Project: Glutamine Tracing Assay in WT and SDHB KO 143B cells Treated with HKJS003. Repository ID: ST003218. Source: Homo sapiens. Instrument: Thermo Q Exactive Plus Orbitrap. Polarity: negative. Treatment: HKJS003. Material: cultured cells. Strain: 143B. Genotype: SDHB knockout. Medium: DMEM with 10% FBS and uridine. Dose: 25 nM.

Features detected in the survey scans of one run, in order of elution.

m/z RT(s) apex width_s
76.987 230 8.4e4 4
104.024 230 7.6e4 7
172.070 230 5.5e4 7
141.030 230 4.8e4 44
72.992 230 4.7e4 12
122.024 231 1.4e5 28
150.055 233 2.9e5 15
191.082 233 1.9e5 20
138.055 234 6.0e4 19
244.906 234 4.8e4 59
117.019 236 1.3e5 6
166.050 236 1.1e5 16
188.057 236 9.7e4 29
115.014 236 9.4e4 7
159.030 236 8.4e4 22
255.100 236 7.0e4 6
135.019 236 6.7e4 36
76.987 236 6.5e4 6
158.035 236 6.4e4 23
148.062 236 6.3e4 7
177.041 236 6.3e4 25
223.074 236 6.0e4 5
176.046 236 6.0e4 22
205.073 236 5.8e4 13
197.083 236 5.6e4 6
122.071 236 5.6e4 9
185.046 236 5.4e4 9
199.062 236 5.3e4 6
229.084 236 5.2e4 5
149.054 236 5.1e4 13
201.089 236 5.1e4 7
141.066 236 4.8e4 44
137.046 236 4.7e4 12
211.073 237 7.3e4 13
142.040 237 6.5e4 15
179.057 237 4.7e4 20
204.066 239 6.5e4 15
179.034 242 6.0e4 18
155.070 243 5.7e4 64
162.022 245 9.7e4 18
172.994 245 6.5e4 12
117.019 245 5.6e4 7
252.088 245 1.4e5 21
206.046 246 5.4e4 79
151.012 247 1.1e5 13
192.033 249 2.6e5 20
112.016 249 5.0e4 12
117.019 250 8.1e4 23
147.030 250 7.5e4 31
148.062 250 5.2e4 12
188.939 250 4.9e4 61
79.029 250 4.8e4 12
137.046 250 4.6e4 18
145.086 250 4.6e4 67
154.946 252 4.8e4 67
228.932 253 9.0e4 58
289.102 253 7.4e4 26
122.966 253 7.4e4 123
162.959 256 1.5e5 92
236.060 258 6.0e4 19
221.104 261 1.1e5 13
199.073 261 5.7e4 4
193.072 261 5.6e4 6
277.018 262 2.1e5 9
110.975 264 1.9e5 16
201.088 265 4.8e4 29
180.033 266 6.5e4 77
84.019 268 5.3e4 13
144.029 269 1.1e5 20
302.060 269 5.5e4 23
278.041 269 5.5e4 23
445.200 271 1.4e5 14
530.280 271 1.3e5 20
94.003 271 1.1e5 13
117.020 271 9.4e4 7
429.191 271 5.8e4 20
141.066 271 5.5e4 43
199.073 271 5.3e4 6
137.071 271 4.7e4 10
262.067 272 2.1e5 24
134.048 272 7.8e4 27
321.081 272 7.7e4 22
400.055 272 7.6e4 17
256.059 272 7.3e4 20
185.111 272 5.7e4 113
489.164 272 4.7e4 16
459.197 272 3.6e5 16
303.081 272 3.0e5 22
558.311 272 6.2e4 23
136.051 274 3.7e5 13
318.029 274 2.0e5 22
228.127 274 1.6e5 25
219.100 274 1.5e5 22
218.088 274 9.0e4 13
392.069 274 8.7e4 20
76.987 274 6.9e4 6
254.080 274 6.1e4 26
193.072 274 4.9e4 16
168.049 274 4.8e4 19
544.296 274 9.5e4 20
322.077 275 3.0e5 23
218.092 275 2.4e5 22
168.066 275 1.5e5 17
244.100 275 1.0e5 19
117.020 275 9.7e4 6
169.051 275 9.2e4 14
481.179 275 8.0e4 20
199.062 275 6.5e4 13
172.070 275 6.1e4 20
217.998 275 5.8e4 10
115.029 275 5.7e4 14
179.057 275 5.6e4 17
154.061 275 5.0e4 12
197.083 275 4.9e4 9
172.051 275 4.7e4 6
242.105 275 6.3e4 10
218.094 277 2.2e5 17
155.035 277 8.8e4 16
211.073 277 8.4e4 27
203.057 277 6.8e4 30
218.068 277 5.1e4 7
185.046 277 5.1e4 19
84.950 279 1.8e5 12
229.134 279 9.3e4 27
190.036 279 7.1e4 24
144.110 279 5.4e4 43
137.071 279 4.7e4 14
117.019 281 7.7e4 6
196.072 281 6.7e4 24
76.987 282 7.3e4 7
206.046 282 4.7e4 6
117.019 284 1.1e5 6
126.055 284 5.9e4 39
84.019 284 4.8e4 7
159.102 284 4.6e4 17
166.017 285 3.7e5 17
131.047 285 7.1e4 17
176.046 285 6.8e4 56
163.039 285 6.1e4 16
148.006 285 5.6e4 14
151.039 285 5.4e4 22
199.062 285 5.3e4 6
158.054 285 5.1e4 12
235.072 285 8.1e4 17
327.024 285 4.8e4 14
463.177 287 1.0e5 10
425.121 288 9.7e4 10
164.063 289 1.4e5 6
200.173 289 5.1e4 11
196.062 291 1.5e5 22
94.003 291 1.5e5 7
119.060 291 1.4e5 56
147.030 291 1.2e5 20
164.081 291 1.1e5 7
144.066 291 9.9e4 20
199.062 291 9.8e4 20
151.062 291 9.1e4 24
142.040 291 8.6e4 40
143.035 291 8.4e4 19
148.062 291 7.7e4 11
137.986 291 7.4e4 42
176.057 291 7.3e4 9
227.105 291 7.2e4 4
253.084 291 6.7e4 4
187.081 291 6.4e4 11
149.054 291 6.2e4 10
122.071 291 6.1e4 29
131.083 291 6.1e4 22
154.061 291 5.9e4 7
219.088 291 5.8e4 20
269.116 291 5.6e4 10
178.017 291 5.4e4 13
96.044 291 5.1e4 26
282.111 291 4.7e4 7
495.118 291 4.8e4 11
110.024 292 2.6e5 22
146.045 292 2.5e5 16
583.270 292 2.1e5 16
117.019 292 1.3e5 10
158.071 292 1.1e5 55
110.043 292 1.1e5 24
165.068 292 1.1e5 13
434.142 292 1.1e5 10
570.258 292 1.0e5 14
140.046 292 1.0e5 9
205.073 292 9.5e4 49
180.066 292 9.4e4 11
152.034 292 9.1e4 17
142.050 292 9.1e4 23
104.024 292 8.1e4 11
176.082 292 7.6e4 24
177.041 292 6.4e4 27
72.008 292 6.3e4 23
126.019 292 5.8e4 33
94.040 292 5.1e4 11
79.029 292 4.7e4 6
141.030 292 4.7e4 19
133.991 294 3.5e5 59
281.036 294 3.2e5 13
136.990 294 3.0e5 32
